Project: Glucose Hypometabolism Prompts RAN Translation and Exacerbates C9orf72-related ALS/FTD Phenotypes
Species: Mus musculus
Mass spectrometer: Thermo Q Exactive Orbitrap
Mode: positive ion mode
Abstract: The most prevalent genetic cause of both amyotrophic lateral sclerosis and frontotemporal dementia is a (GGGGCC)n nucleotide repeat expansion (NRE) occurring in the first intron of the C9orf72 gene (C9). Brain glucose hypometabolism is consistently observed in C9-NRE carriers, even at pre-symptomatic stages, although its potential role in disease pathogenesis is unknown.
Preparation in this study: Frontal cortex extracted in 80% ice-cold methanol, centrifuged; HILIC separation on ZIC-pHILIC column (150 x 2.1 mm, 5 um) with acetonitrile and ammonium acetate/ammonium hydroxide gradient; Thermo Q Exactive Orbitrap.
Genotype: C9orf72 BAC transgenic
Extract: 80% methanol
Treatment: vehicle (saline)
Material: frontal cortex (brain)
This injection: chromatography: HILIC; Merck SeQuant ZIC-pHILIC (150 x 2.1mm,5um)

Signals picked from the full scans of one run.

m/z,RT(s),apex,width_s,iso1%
668.395,145,3.8e4,8,-
169.133,145,3.2e4,9,-
514.320,147,6.7e4,10,-
214.179,147,5.6e4,10,-
187.143,147,4.9e4,6,-
187.122,147,4.8e4,14,-
138.054,147,4.3e4,166,-
524.651,147,4.0e4,6,-
213.159,147,3.0e4,9,-
156.138,148,8.6e4,32,-
305.156,148,8.6e4,9,-
241.226,148,8.1e4,174,-
470.294,148,7.1e4,10,-
344.208,148,6.5e4,9,-
326.197,148,5.7e4,6,-
126.091,148,4.8e4,42,-
84.044,148,4.4e4,154,-
173.091,148,4.2e4,165,-
462.289,148,4.1e4,8,-
127.050,148,3.6e4,16,-
91.111,148,3.1e4,13,-
488.642,148,2.8e4,12,-
370.257,149,1.2e5,13,-
246.242,149,4.5e4,18,-
196.096,149,4.1e4,9,-
225.195,149,3.8e4,34,-
184.169,149,3.7e4,39,-
418.263,151,3.5e4,8,-
344.278,151,3.4e4,13,-
209.138,151,2.8e4,9,-
162.091,151,2.7e4,5,-
152.106,152,7.5e4,21,-
298.215,152,7.3e4,26,-
139.122,152,4.4e4,26,-
153.138,152,2.6e4,14,-
426.268,153,6.5e4,12,-
300.182,153,5.2e4,12,-
234.133,153,3.1e4,9,-
137.065,153,2.8e4,12,-
290.268,153,2.3e4,8,-
261.130,155,1.7e5,8,-
141.065,155,5.3e4,166,-
198.148,155,3.7e4,29,-
158.081,155,2.6e4,14,-
173.128,156,4.0e5,9,-
181.028,156,2.9e5,42,-
374.237,156,4.3e4,8,-
536.268,156,4.1e4,10,-
154.122,156,3.9e4,27,-
174.148,156,3.3e4,21,-
76.039,156,3.1e4,153,-
200.237,156,3.0e4,10,-
164.107,156,2.9e4,12,-
272.221,156,2.9e4,24,-
115.063,156,1.8e4,6,-
306.278,157,4.1e4,18,-
161.117,157,3.2e4,10,-
456.278,157,2.8e4,5,-
100.075,158,1.4e5,167,-
331.203,158,1.1e5,12,-
106.065,158,2.5e4,26,-
240.231,158,2.3e4,25,-
382.242,160,6.1e4,8,-
156.101,160,5.5e4,30,-
146.081,160,3.2e4,156,-
224.185,160,3.1e4,58,-
843.526,160,2.4e4,9,-
234.221,160,2.4e4,21,-
160.133,160,2.2e4,13,-
165.102,160,2.1e4,7,-
668.396,161,2.7e4,9,-
218.211,162,1.1e5,17,-
256.155,162,5.7e4,7,-
177.111,162,4.4e4,9,-
234.169,162,2.1e4,140,-
204.105,164,5.0e4,7,-
137.107,164,4.8e4,57,-
492.242,164,4.7e4,12,-
246.221,164,4.4e4,24,-
233.078,164,3.6e4,7,-
186.221,164,3.0e4,24,-
185.128,164,2.8e4,7,-
174.112,164,2.6e4,13,-
292.262,165,1.5e5,28,26
279.136,165,7.2e4,13,-
183.112,165,5.5e4,13,-
412.252,165,2.6e4,5,-
360.221,165,2.2e4,7,-
125.107,166,1.1e5,18,-
209.138,166,3.3e4,7,-
377.227,166,3.2e4,140,-
338.216,166,2.7e4,9,-
113.107,166,2.5e4,12,-
203.007,168,7.2e4,8,-
149.074,168,4.1e4,11,-
188.127,168,2.9e4,44,-
168.076,168,2.0e4,12,-
244.033,169,1.1e5,8,-
139.086,169,5.4e4,33,-
133.076,169,5.0e4,14,-
183.149,169,4.7e4,13,-
83.063,169,4.7e4,48,-
226.083,169,3.5e4,5,-
296.134,169,2.7e4,9,-
257.148,169,2.0e4,14,-
175.107,169,1.9e4,8,-
128.106,170,1.1e5,165,-
189.073,170,6.1e4,5,-
170.117,170,3.9e4,35,-
168.113,170,3.5e4,21,-
448.215,170,3.3e4,8,-
168.101,170,2.8e4,37,-
178.122,170,2.3e4,19,-
75.100,170,2.3e4,140,-
117.065,170,2.0e4,39,-
228.137,172,1.0e5,12,-
144.101,172,5.4e4,55,-
316.195,172,3.4e4,8,-
376.188,172,2.8e4,7,-
244.262,173,4.0e5,22,17
183.076,173,2.1e5,8,-
110.060,173,7.8e4,15,-
305.151,173,6.7e4,7,-
278.247,173,5.5e4,17,-
279.169,173,5.1e4,12,-
227.174,173,4.6e4,11,-
226.216,173,3.6e4,26,-
248.200,173,2.7e4,22,-
256.014,173,2.4e4,11,-
158.081,173,2.2e4,136,-
244.190,174,3.3e5,7,-
226.179,174,1.7e5,5,-
308.257,174,1.3e5,25,21
169.133,174,9.4e4,9,-
220.205,174,8.5e4,20,-
120.080,174,8.5e4,15,-
266.173,174,7.1e4,16,-
245.185,174,7.1e4,7,-
200.200,174,6.6e4,17,-
287.232,174,5.3e4,7,-
172.205,174,4.7e4,15,-
134.081,174,4.7e4,18,-
252.158,174,4.5e4,11,-
288.215,174,3.3e4,8,-
232.205,174,2.9e4,22,-
208.132,174,2.7e4,24,-
198.184,174,2.3e4,65,-
322.273,174,2.2e4,20,-
218.189,174,2.1e4,26,-
204.122,174,2.0e4,11,-
323.108,176,1.5e5,7,-
165.102,176,1.4e5,11,-
169.126,176,1.1e5,5,-
89.059,176,9.5e4,15,-
111.091,176,8.5e4,13,-
133.085,176,7.2e4,9,-
112.075,176,6.9e4,13,-
342.237,176,3.9e4,9,-
129.102,176,3.4e4,148,-
174.112,176,3.3e4,11,-
298.185,176,3.3e4,20,-
345.090,176,2.6e4,7,-
323.224,177,1.4e5,7,-
230.174,177,7.2e4,13,-
212.164,177,3.4e4,12,-
332.242,177,2.9e4,7,-
234.184,177,2.7e4,35,-
353.231,177,2.6e4,7,-
509.661,178,2.8e4,16,-
211.143,178,2.3e4,24,-
274.200,178,2.1e4,9,-
187.107,178,2.1e4,8,-
248.163,179,3.8e4,15,-
490.284,179,2.5e4,11,-
206.138,181,4.9e4,17,-
294.241,181,4.2e4,46,-
241.203,181,3.5e4,21,-
262.215,181,2.6e4,31,-
243.098,182,2.9e4,18,-
156.121,182,2.0e4,27,-
329.004,183,2.1e4,127,-
190.107,183,1.9e4,45,-
391.282,185,3.0e5,5,28
250.215,185,2.5e5,36,-
102.091,185,2.3e5,11,-
536.163,185,1.3e5,5,41
136.021,185,1.3e5,5,-
213.159,185,1.2e5,5,-
130.049,185,1.0e5,171,-
610.181,185,8.8e4,5,59
228.231,185,8.3e4,8,-
434.947,185,5.3e4,11,103
155.117,186,2.2e5,30,-
167.117,187,2.4e4,76,-
165.136,187,2.4e4,131,-
81.046,189,1.8e4,18,-
206.190,190,2.2e5,32,16
251.219,190,4.7e4,35,-
126.074,190,2.2e4,119,-
152.081,191,2.5e4,92,-
106.065,191,2.5e4,20,-
123.099,191,1.8e4,16,-
298.095,193,2.6e5,28,12
171.076,194,3.8e4,156,-
191.163,194,2.0e4,13,-
670.087,195,2.3e4,13,-
321.165,195,2.1e4,122,-
265.176,195,2.0e4,84,-
260.185,196,5.6e4,45,-
242.230,196,1.9e4,11,-
98.071,196,1.8e4,115,-
131.118,198,5.0e4,30,-
225.195,198,2.0e4,18,-
184.060,199,1.6e5,16,-
220.169,199,6.7e4,29,-
133.105,199,3.3e4,160,-
184.107,199,2.1e4,31,-
186.185,200,7.2e4,93,-
172.169,200,6.6e4,165,-
276.025,200,3.0e4,11,-
202.107,200,2.7e4,39,-
153.102,200,2.6e4,123,-
115.063,200,2.6e4,32,-
231.169,200,2.6e4,45,-
89.071,200,2.3e4,83,-
158.963,200,2.2e4,9,-
165.065,200,2.1e4,120,-
123.046,201,6.9e4,19,-
123.039,201,5.1e4,10,-
123.069,201,5.1e4,16,-
123.044,201,4.2e4,15,-
123.035,201,3.4e4,14,-
156.076,201,3.1e4,144,-
123.073,201,2.7e4,7,-
87.044,201,1.9e4,92,-
132.076,203,3.2e4,92,-
214.144,203,2.4e4,33,-
199.990,203,2.2e4,12,-
79.021,203,1.9e4,19,-
204.122,203,1.9e4,9,-
212.200,203,1.8e4,31,-
70.065,204,2.0e4,23,-
219.173,205,1.7e5,42,17
119.060,205,1.2e5,19,-
80.049,205,9.2e4,116,-
79.041,205,6.1e4,19,-
120.065,205,6.0e4,28,-
94.065,205,4.1e4,38,-
132.065,205,2.5e4,118,-
161.117,205,2.5e4,136,-
127.061,205,1.9e4,126,-
148.039,205,1.8e4,14,-
159.112,206,1.0e5,30,-
151.086,206,4.2e4,158,-
185.091,206,3.7e4,64,-
281.229,206,3.2e4,40,-
138.066,206,3.0e4,128,-
257.148,206,2.8e4,37,-
328.222,206,2.4e4,31,-
553.687,206,2.3e4,11,-
106.050,206,1.9e4,120,-
97.076,208,1.8e5,21,-
234.161,208,2.2e4,24,-
438.377,208,1.9e4,124,-
161.091,209,1.8e5,19,-
142.086,209,6.6e4,58,-
144.174,209,4.9e4,26,-
113.107,209,2.4e4,136,-
98.060,209,2.2e4,62,-
208.132,209,2.1e4,18,-
140.143,209,2.0e4,24,-
192.174,210,9.2e4,28,18
144.065,210,7.5e4,28,-
278.210,210,2.7e4,76,-
180.044,210,2.6e4,147,-
420.330,210,2.0e4,115,-
164.070,210,1.8e4,18,-
280.226,211,1.6e5,50,-
236.200,211,8.5e4,35,20
187.180,211,2.5e4,144,-
354.283,211,2.3e4,118,-
180.101,211,2.1e4,119,-
154.086,213,3.6e4,82,-
115.050,213,2.9e4,97,-
147.055,213,2.6e4,75,-
202.179,213,2.3e4,29,-
123.058,214,3.5e5,19,-
175.047,214,6.6e4,16,-
393.296,214,3.2e4,60,-
169.096,214,3.1e4,159,-
150.127,214,3.1e4,29,-
136.039,214,2.9e4,14,-
597.378,214,2.1e4,10,-
108.044,214,1.9e4,16,-
187.107,214,1.9e4,29,-
177.065,215,1.0e5,18,-
143.081,215,4.0e4,156,-
97.039,215,3.6e4,153,-
160.096,215,2.7e4,25,-
154.049,216,1.3e5,18,-
216.160,216,3.3e4,144,-
224.127,216,3.0e4,48,-
158.190,216,2.4e4,67,-
150.058,218,9.1e4,17,-
402.232,218,2.4e4,38,-
264.195,218,2.1e4,42,-
680.477,218,1.9e4,14,-
100.112,219,4.5e4,163,-
143.117,219,4.2e4,34,-
206.153,219,3.4e4,25,-
137.070,220,6.2e4,71,-
157.097,220,4.0e4,71,-
126.054,222,1.2e5,173,-
167.092,222,1.1e5,19,-
127.086,223,1.7e5,21,-
170.092,223,6.1e4,32,-
150.077,223,3.1e4,27,-
154.097,223,2.8e4,21,-
147.076,224,8.6e4,20,-
162.112,224,2.5e4,24,-
392.286,224,1.9e4,82,-
178.158,226,7.7e4,31,-
188.164,226,2.9e4,23,-
186.112,226,2.5e4,68,-
168.112,226,1.8e4,32,-
141.102,227,1.3e5,33,10
81.046,227,2.5e4,37,-
106.971,227,1.8e4,81,-
288.190,228,1.8e4,27,-
148.096,230,2.1e5,23,-
188.091,231,3.3e4,20,-
126.127,233,2.8e5,34,9
134.071,233,3.2e4,44,-
122.547,233,3.2e4,16,-
655.412,233,2.0e4,9,-
166.097,234,1.6e5,268,-
126.066,234,3.8e4,129,-
282.118,234,2.3e4,20,-
207.123,235,2.8e5,178,-
275.141,235,1.8e4,33,-
266.210,239,1.5e5,41,17
259.128,239,3.3e4,19,-
140.070,239,2.8e4,105,-
230.230,239,2.5e4,123,-
226.158,239,2.3e4,38,-
202.216,241,2.3e4,61,-
120.055,243,7.3e4,170,-
140.081,243,6.1e4,20,-
100.039,243,4.6e4,89,-
128.081,245,2.2e4,98,-
256.132,247,2.8e4,39,-
98.060,247,2.0e4,57,-
252.938,247,1.8e4,54,-
123.059,247,1.8e4,7,-
146.980,249,3.6e5,70,6
152.948,249,3.4e4,58,-
109.076,249,2.6e4,148,-
164.006,249,2.6e4,59,-
153.076,249,2.1e4,135,-
189.019,249,1.9e4,57,-
191.121,249,1.8e4,28,-
233.914,250,7.7e4,58,-
235.912,250,6.4e4,57,-
170.080,250,4.5e4,23,-
86.023,251,3.0e4,95,-
225.195,251,2.3e4,92,-
250.940,251,2.0e4,59,-
151.061,251,1.9e4,60,-
202.143,253,2.1e4,88,-
136.112,256,8.1e4,41,-
217.153,256,1.9e4,47,-
75.055,256,1.9e4,12,-
164.143,257,1.5e5,35,15
174.148,257,1.4e5,23,11
149.070,258,5.7e4,75,-
162.008,261,5.0e4,66,-
358.205,261,3.2e4,35,-
163.125,261,1.9e4,54,-
122.547,261,1.9e4,39,-
252.108,264,1.4e5,20,12
216.133,264,2.9e4,19,-
173.078,264,2.2e4,63,-
328.210,265,1.2e5,31,20
252.195,266,8.8e4,42,15
122.060,266,4.2e4,156,-
178.122,269,1.2e5,23,-
162.127,269,3.2e4,26,-
130.153,269,3.0e4,12,-
238.115,269,2.4e4,19,-
181.096,270,2.7e4,64,-
166.122,272,2.3e4,20,-
145.097,273,1.0e5,18,-
167.078,273,6.2e4,15,-
99.055,273,4.8e4,177,-
130.163,273,2.9e4,27,-
116.070,274,2.3e5,23,-
128.070,274,1.0e5,36,-
203.150,274,2.3e4,11,-
154.060,274,1.9e4,34,-
156.065,274,1.9e4,22,-
